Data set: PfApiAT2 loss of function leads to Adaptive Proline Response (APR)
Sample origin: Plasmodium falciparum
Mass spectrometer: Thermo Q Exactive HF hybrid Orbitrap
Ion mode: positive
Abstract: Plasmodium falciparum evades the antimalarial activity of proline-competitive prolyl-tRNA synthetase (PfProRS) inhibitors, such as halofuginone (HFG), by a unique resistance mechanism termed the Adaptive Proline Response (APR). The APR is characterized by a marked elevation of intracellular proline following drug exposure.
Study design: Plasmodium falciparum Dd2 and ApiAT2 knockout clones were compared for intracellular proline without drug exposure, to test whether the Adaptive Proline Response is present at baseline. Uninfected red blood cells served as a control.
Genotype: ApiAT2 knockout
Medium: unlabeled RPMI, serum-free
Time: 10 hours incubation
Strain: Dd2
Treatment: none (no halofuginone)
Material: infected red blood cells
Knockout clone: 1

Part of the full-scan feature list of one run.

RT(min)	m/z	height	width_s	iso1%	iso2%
8.26	297.079	2.1e6	3	13	-
8.26	160.034	1.3e7	3	-	-
8.26	138.052	5.6e6	3	5	-
8.27	116.071	3.8e8	3	6	-
8.27	70.065	3.7e7	3	4	-
8.29	203.139	3.2e6	3	11	-
8.32	70.065	3.2e6	3	-	-
8.33	187.107	3.1e7	3	9	1
8.33	130.159	4.7e6	4	-	-
8.33	248.163	4.6e6	9	-	-
8.34	104.107	4.2e7	2	7	-
8.34	74.096	3.9e6	5	-	-
8.34	206.140	2.2e6	9	13	-
8.35	247.166	2.3e8	9	13	1
8.35	124.087	5.2e7	9	7	-
8.35	158.027	5.5e6	54	-	-
8.35	104.107	7.4e7	1	4	-
8.36	104.107	1.2e8	1	-	-
8.38	74.096	4.7e6	4	-	-
8.38	130.159	4.4e6	5	-	-
8.38	190.107	2.5e6	4	-	-
8.42	104.107	6.0e8	3	7	-
8.43	105.104	2.4e6	5	6	-
8.43	104.107	6.6e8	3	6	-
8.46	132.077	3.9e7	4	-	-
8.46	170.032	2.2e6	4	6	9
8.47	218.138	3.4e6	4	10	-
8.47	144.982	2.5e6	9	-	-
8.49	74.096	5.7e6	5	-	-
8.51	160.133	2.1e7	4	9	-
8.52	74.096	6.4e6	2	-	-
8.52	144.982	2.2e6	8	-	-
8.54	191.066	2.0e6	6	9	-
8.58	74.096	6.6e6	2	-	-
8.58	124.087	3.6e6	2	-	-
8.64	184.986	2.1e6	17	-	-
8.66	144.982	2.3e6	6	-	-
8.70	262.128	2.5e6	4	-	-
8.70	124.087	2.8e6	9	-	-
8.72	74.096	7.1e6	11	5	-
8.72	144.982	2.2e6	2	-	-
8.73	151.035	2.2e7	6	-	-
8.73	110.009	1.3e7	5	3	10
8.75	152.036	2.7e6	4	-	-
8.75	104.107	1.8e6	6	-	-
8.75	169.046	2.3e6	6	4	15
8.76	128.019	1.3e7	6	3	15
8.76	153.033	3.1e6	6	-	-
8.76	241.999	1.9e6	4	24	27
8.76	124.087	2.2e6	4	-	-
8.82	204.123	1.2e8	4	10	1
8.86	262.164	9.4e6	4	13	1
8.86	74.096	6.3e6	3	-	-
8.86	118.086	2.1e6	1	-	-
8.89	146.165	1.8e6	4	9	-
8.90	167.013	3.4e6	2	-	-
8.90	118.086	3.2e6	2	-	-
8.90	144.982	1.9e6	4	-	-
8.92	146.117	4.6e7	5	8	-
8.93	124.087	1.8e6	6	-	-
8.95	162.112	1.2e7	2	-	-
8.95	143.997	2.9e6	4	-	-
8.95	74.096	4.1e6	1	-	-
8.95	84.960	3.8e6	12	-	-
8.96	74.096	3.7e6	10	-	-
9.00	125.986	1.3e7	15	4	1
9.00	167.013	6.3e6	15	-	-
9.00	143.997	3.4e6	3	-	-
9.00	144.982	2.0e6	6	-	-
9.02	162.112	6.4e7	5	8	1
9.02	188.128	5.5e6	5	8	-
9.10	158.027	6.2e6	49	-	-
9.11	131.118	1.5e7	4	6	-
9.11	146.165	5.0e6	6	-	-
9.11	124.087	1.8e6	4	-	-
9.14	177.134	1.8e6	6	8	-
9.14	118.086	1.3e8	5	6	-
9.14	140.068	2.6e6	5	6	-
9.17	146.165	4.3e6	32	-	-
9.18	144.982	1.8e6	12	-	-
9.25	74.096	3.2e6	1	-	-
9.31	157.170	2.1e6	4	10	-
9.34	175.119	4.6e7	6	6	-
9.34	167.013	2.3e6	16	-	-
9.39	125.986	3.3e6	4	-	-
9.39	132.102	2.6e6	4	6	-
9.40	144.102	5.2e6	5	-	-
9.43	118.086	4.3e6	2	-	-
9.44	125.986	3.9e6	3	-	-
9.44	123.056	2.2e6	7	6	-
9.44	664.116	1.9e6	7	23	7
9.44	163.133	1.8e6	40	-	-
9.45	72.081	3.0e6	1	-	-
9.45	118.086	3.7e6	1	-	-
9.46	74.096	2.5e6	1	-	-
9.46	156.077	7.6e6	13	6	-
9.46	116.071	3.3e6	5	6	-
9.46	133.097	2.3e6	3	6	2
9.48	72.081	7.6e6	2	-	-
9.50	72.081	1.7e7	2	4	-
9.50	89.107	4.5e6	2	-	-
9.51	118.086	3.1e6	1	-	-
9.52	72.081	2.3e7	1	-	-
9.53	72.081	3.0e7	1	-	-
9.54	72.081	3.2e7	1	-	-
9.56	72.081	3.6e7	2	5	-
9.56	89.107	9.6e6	4	5	-
9.56	130.086	2.9e6	2	8	-
9.57	147.112	6.2e6	5	6	1
9.57	72.081	3.2e7	3	-	-
9.61	72.081	1.9e7	3	-	-
9.62	118.086	3.1e6	3	-	-
9.62	89.107	5.1e6	4	-	-
9.68	229.154	9.4e6	5	12	1
9.69	146.165	4.0e6	1	-	-
9.69	118.086	3.1e6	5	-	-
9.69	125.986	2.6e6	4	-	-
9.69	89.107	2.2e6	2	-	-
9.69	163.133	1.9e6	9	-	-
9.74	146.165	3.7e6	3	-	-
9.74	74.096	3.0e6	4	-	-
9.74	118.086	2.9e6	1	-	-
9.74	125.986	2.0e6	3	-	-
9.77	144.102	3.2e6	4	7	-
9.77	125.986	2.2e6	3	-	-
9.77	118.086	2.7e6	3	-	-
9.81	118.086	2.5e6	1	-	-
9.81	72.081	2.6e6	1	-	-
9.82	234.181	6.2e6	5	11	-
9.83	118.086	2.3e6	1	-	-
9.83	125.986	2.0e6	4	-	-
9.85	118.086	2.3e6	2	-	-
9.86	74.096	2.9e6	16	-	-
9.90	265.111	3.3e7	5	12	4
9.90	122.072	1.0e7	5	6	-
9.90	144.048	3.4e6	5	6	-
9.90	118.086	2.3e6	3	-	-
9.91	174.160	2.4e6	7	-	-
9.91	125.986	2.0e6	5	-	-
9.93	118.086	2.1e6	3	-	-
9.95	188.175	1.8e7	8	-	-
9.95	203.150	2.7e6	5	10	-
10.01	118.086	2.3e6	2	-	-
10.06	74.096	2.2e6	2	7	-
10.09	118.086	2.2e6	4	-	-
10.11	241.154	5.5e6	16	13	1
10.18	74.096	2.8e6	10	-	-
10.19	118.086	2.2e6	2	-	-
10.26	118.086	2.1e6	4	-	-
10.28	244.165	2.4e6	4	11	-
10.28	125.986	1.9e6	3	-	-
10.31	74.096	2.9e6	1	-	-
10.31	118.086	2.2e6	2	-	-
10.31	163.133	1.8e6	123	-	-
10.31	125.986	1.8e6	2	-	-
10.33	118.086	2.2e6	1	-	-
10.33	74.096	2.8e6	7	-	-
10.40	118.086	2.1e6	10	-	-
10.42	74.096	2.7e6	9	6	-
10.48	229.154	3.8e6	6	13	-
10.52	198.124	4.7e6	5	10	-
10.54	118.086	2.0e6	2	-	-
10.56	113.107	2.1e6	2	-	-
10.56	74.096	2.6e6	1	-	-
10.59	113.107	3.0e6	2	7	-
10.59	118.086	2.1e6	3	-	-
10.60	113.107	2.4e6	2	-	-
10.60	118.086	2.2e6	1	-	-
10.61	258.110	2.3e7	5	9	-
10.61	280.092	2.3e6	4	8	-
10.67	158.027	6.7e6	97	-	-
10.71	72.081	3.1e6	2	-	-
10.72	146.165	1.5e8	3	-	-
10.74	74.096	2.5e6	3	-	-
10.74	72.081	4.6e6	2	-	-
10.75	146.165	2.0e8	2	-	-
10.77	146.165	2.1e8	2	7	-
10.77	147.168	1.6e7	1	-	-
10.77	72.081	5.2e6	3	-	-
10.77	112.112	4.7e6	5	-	-
10.77	74.096	2.6e6	3	-	-
10.80	158.027	6.9e6	3	-	-
10.81	146.165	2.1e8	2	-	-
10.83	129.139	2.1e7	16	-	-
10.83	147.168	1.7e7	3	0	-
10.83	112.112	5.2e6	5	-	-
10.83	74.096	2.7e6	3	-	-
10.83	147.162	2.6e6	16	-	-
10.85	146.165	2.0e8	3	8	-
10.89	147.168	1.5e7	1	-	-
10.90	146.165	2.0e8	2	7	-
10.90	112.112	4.7e6	2	-	-
10.90	198.185	2.7e6	511	-	-
10.90	125.986	1.9e6	37	-	-
10.90	72.081	4.1e6	4	-	-
10.92	158.027	6.7e6	4	-	-
10.93	74.096	2.5e6	3	7	-
10.93	72.081	3.3e6	2	-	-
10.95	112.112	4.1e6	1	-	-
10.97	104.107	1.4e7	1	5	-
10.97	130.159	1.1e7	452	9	-
10.97	74.096	3.0e6	2	-	-
10.97	118.086	2.1e6	6	-	-
11.01	112.112	3.1e6	5	-	-
11.01	246.181	2.0e6	5	12	-
11.03	74.096	2.7e6	5	-	-
11.05	112.112	2.6e6	3	-	-
11.05	72.081	2.7e6	2	-	-
11.09	146.165	1.1e8	2	-	-
11.09	72.081	2.8e6	2	-	-
11.10	72.081	2.4e6	2	-	-
11.12	158.027	6.7e6	11	-	-
11.13	146.165	1.1e8	39	-	-
11.13	72.081	2.7e6	3	-	-
11.14	74.096	2.7e6	3	-	-
11.15	158.027	6.6e6	3	-	-
11.17	74.096	2.5e6	2	-	-
11.17	104.107	2.5e6	1	-	-
11.18	147.168	7.0e6	1	-	-
11.19	72.081	2.6e6	3	-	-
11.19	112.112	2.3e6	3	-	-
11.20	74.096	2.5e6	5	-	-
11.21	242.641	7.8e6	6	28	-
11.21	72.081	2.4e6	4	-	-
11.28	74.096	2.2e6	3	-	-
11.29	72.081	2.0e6	2	-	-
11.30	206.055	1.1e7	13	6	-
11.31	184.073	2.0e8	15	6	-
11.31	367.138	3.9e6	8	12	-
11.31	74.096	2.0e6	1	-	-
11.33	74.096	2.2e6	4	-	-
11.34	112.112	2.0e6	3	-	-
11.36	104.107	4.5e6	1	5	-
11.38	112.112	2.1e6	9	-	-
11.38	72.081	1.9e6	2	-	-
11.39	74.096	2.2e6	2	-	-
11.41	72.081	1.9e6	4	-	-
11.43	74.096	2.2e6	5	-	-
11.45	190.163	4.2e6	5	3	-
11.47	189.159	4.2e7	6	-	-
11.50	104.107	3.1e6	2	-	-
11.53	74.096	2.8e6	4	-	-
11.54	72.081	2.0e6	5	-	-
11.58	74.096	2.7e6	3	-	-
11.59	74.096	2.3e6	1	-	-
11.61	74.096	2.6e6	1	-	-
11.63	104.107	2.3e6	2	-	-
11.64	74.096	2.4e6	4	-	-
11.68	357.249	8.4e6	6	19	-
11.69	179.128	1.9e7	6	19	-
11.73	158.027	7.3e6	36	-	-
11.74	74.096	2.4e6	3	-	-
11.79	146.165	6.6e7	5	8	-
11.81	158.027	6.9e6	6	-	-
11.90	74.096	2.7e6	17	-	-
11.91	146.165	6.0e7	3	-	-
11.91	158.027	7.2e6	3	-	-
11.95	147.168	4.5e6	4	-	-
11.95	185.128	4.9e6	6	20	-
11.95	369.249	2.0e6	6	24	3
12.00	147.168	4.2e6	1	-	-
12.02	141.000	2.1e6	497	-	-
12.03	158.027	7.5e6	42	-	-
12.04	146.165	5.9e7	23	7	-
12.04	74.096	2.3e6	1	-	-
12.12	147.168	3.7e6	1	-	-
12.25	104.107	2.1e6	1	7	-
12.33	147.168	3.6e6	1	-	-
12.36	104.107	2.7e6	2	5	-
12.43	146.165	4.8e7	11	-	-
12.43	74.096	2.5e6	1	-	-
12.46	74.096	2.3e6	1	-	-
12.50	74.096	2.7e6	21	-	-
12.51	129.139	4.5e6	101	-	-
12.61	146.165	4.4e7	3	-	-
12.62	147.168	3.1e6	1	-	-
12.67	104.107	3.1e6	2	7	-
12.69	146.165	4.5e7	14	-	-
12.83	104.107	2.5e6	2	5	-
12.89	163.133	1.9e6	40	-	-
13.03	104.107	3.9e6	2	5	-
13.06	74.096	2.9e6	15	-	-
13.07	147.168	3.0e6	9	-	-
13.20	158.027	7.5e6	40	-	-
13.23	146.165	4.0e7	16	7	-
13.23	74.096	2.7e6	10	-	-
13.29	74.096	2.7e6	20	-	-
13.29	163.133	2.1e6	48	-	-
13.33	146.165	3.5e7	8	-	-
13.45	146.165	3.3e7	4	-	-
13.55	146.165	3.4e7	25	-	-
13.63	74.096	2.5e6	2	-	-
13.65	74.096	2.5e6	2	-	-
13.66	147.169	2.1e6	1	-	-
13.67	74.096	2.5e6	5	-	-
13.73	216.085	2.5e6	494	-	-
13.77	74.096	2.8e6	8	5	-
13.78	186.221	1.1e8	453	-	-
13.78	202.216	3.0e6	452	-	-
13.78	74.096	2.3e6	2	6	-
13.86	158.027	7.2e6	50	-	-
13.98	74.096	2.8e6	20	-	-
14.02	146.165	2.8e7	5	-	-
14.06	163.133	2.0e6	5	-	-
14.10	146.165	2.5e7	2	-	-
14.11	147.168	1.8e6	1	-	-
14.13	163.133	1.9e6	46	-	-
14.31	74.096	2.5e6	3	-	-
14.39	74.096	2.5e6	4	-	-
14.41	74.096	2.4e6	2	-	-
14.68	74.096	2.5e6	11	-	-
14.84	74.096	2.5e6	6	-	-
14.84	129.139	2.1e6	41	-	-
15.00	74.096	2.3e6	2	-	-
15.07	74.096	2.6e6	5	-	-
15.08	146.165	2.1e7	56	-	-
15.25	163.133	2.0e6	24	-	-
15.37	74.096	2.7e6	6	-	-
15.40	74.096	2.6e6	1	-	-
15.64	74.096	2.6e6	18	-	-
15.70	163.133	1.9e6	41	-	-
15.73	187.225	1.5e7	462	-	-
15.83	214.089	5.5e7	496	-	-
15.83	158.027	7.3e6	113	-	-
15.95	74.096	2.6e6	11	-	-
15.95	215.093	5.9e6	496	5	-
